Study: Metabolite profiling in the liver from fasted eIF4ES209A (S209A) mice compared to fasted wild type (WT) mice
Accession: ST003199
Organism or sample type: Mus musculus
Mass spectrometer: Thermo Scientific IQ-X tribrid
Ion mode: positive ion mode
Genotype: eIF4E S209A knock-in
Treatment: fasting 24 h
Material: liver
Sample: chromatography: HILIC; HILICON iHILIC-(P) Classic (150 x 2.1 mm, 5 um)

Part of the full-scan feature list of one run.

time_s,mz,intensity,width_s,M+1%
115,394.296,1.9e5,10,-
115,401.217,1.8e5,9,-
117,124.337,5.0e5,10,-
117,110.299,3.7e5,7,-
117,499.261,2.4e5,9,-
117,676.336,2.2e5,11,-
117,493.445,2.1e5,10,-
117,468.369,2.1e5,12,-
117,466.352,1.3e5,13,-
118,548.300,6.0e5,9,40
118,707.428,4.5e5,10,48
118,436.255,4.4e5,9,-
118,356.262,3.3e5,9,-
118,558.261,2.2e5,7,-
118,464.336,1.5e5,6,-
120,540.366,5.7e5,9,30
120,534.296,5.3e5,9,23
120,492.309,4.3e5,7,-
120,963.640,4.1e5,6,53
120,227.128,2.0e5,13,-
120,358.295,2.0e5,6,-
120,267.134,1.1e5,13,-
121,347.222,5.9e5,9,-
121,245.138,5.9e5,7,-
121,114.091,3.1e5,7,-
121,438.322,2.3e5,6,-
121,86.952,6.8e4,16,-
121,89.730,5.7e4,16,-
123,298.347,5.9e5,9,28
123,328.231,3.1e5,7,-
123,203.139,2.8e5,12,-
123,460.379,2.4e5,12,-
123,196.144,1.8e5,6,-
123,330.246,1.7e5,6,-
123,456.333,1.5e5,7,-
123,366.265,1.3e5,6,-
123,566.309,7.0e4,15,-
123,444.384,7.0e4,7,-
124,279.137,5.6e5,7,-
124,261.127,5.3e5,7,-
124,536.335,4.2e5,9,28
124,318.174,3.5e5,6,-
124,263.139,3.0e5,10,-
124,237.911,2.6e5,10,-
124,202.108,2.3e5,6,-
124,534.321,2.2e5,9,-
124,528.330,2.2e5,7,-
124,538.351,2.0e5,12,-
124,662.321,2.0e5,9,-
124,300.192,1.8e5,7,-
124,510.320,1.6e5,10,-
124,83.060,1.5e5,7,-
124,302.305,1.3e5,7,-
124,446.363,1.0e5,12,-
124,425.240,9.9e4,6,-
124,176.092,8.9e4,6,-
126,116.071,6.2e5,7,-
126,446.400,5.6e5,9,29
126,554.309,2.8e5,12,30
126,393.224,2.6e5,9,-
126,319.177,1.9e5,7,-
126,443.234,1.9e5,9,-
126,379.209,1.8e5,9,-
126,204.069,1.7e5,7,-
126,330.264,1.1e5,7,-
126,74.060,9.3e4,19,-
126,409.343,9.2e4,6,-
126,250.155,9.0e4,10,-
126,144.102,8.7e4,7,-
126,430.296,7.7e4,6,-
126,556.397,6.8e4,6,-
126,507.357,6.7e4,6,-
126,236.917,6.4e4,24,-
126,229.118,6.1e4,12,-
126,288.254,4.5e4,20,-
127,582.304,4.7e5,9,29
127,678.364,4.3e5,7,33
127,233.150,4.3e5,9,-
127,412.307,3.9e5,7,26
127,200.128,3.7e5,6,-
127,427.208,2.5e5,6,-
127,218.139,2.4e5,7,-
127,330.203,2.3e5,9,-
127,164.038,2.1e5,6,-
127,848.457,1.8e5,10,55
127,373.275,1.8e5,7,-
127,355.264,1.8e5,4,-
127,260.161,1.4e5,4,-
127,464.250,1.4e5,9,-
127,270.316,1.3e5,6,-
127,385.343,1.3e5,9,-
127,246.170,1.1e5,7,-
127,466.317,1.1e5,6,-
127,589.323,1.1e5,6,-
127,184.133,9.5e4,10,-
127,237.124,7.8e4,7,-
127,86.096,6.9e4,15,-
127,166.086,6.5e4,13,-
127,180.102,5.6e4,13,-
127,258.110,5.6e4,15,-
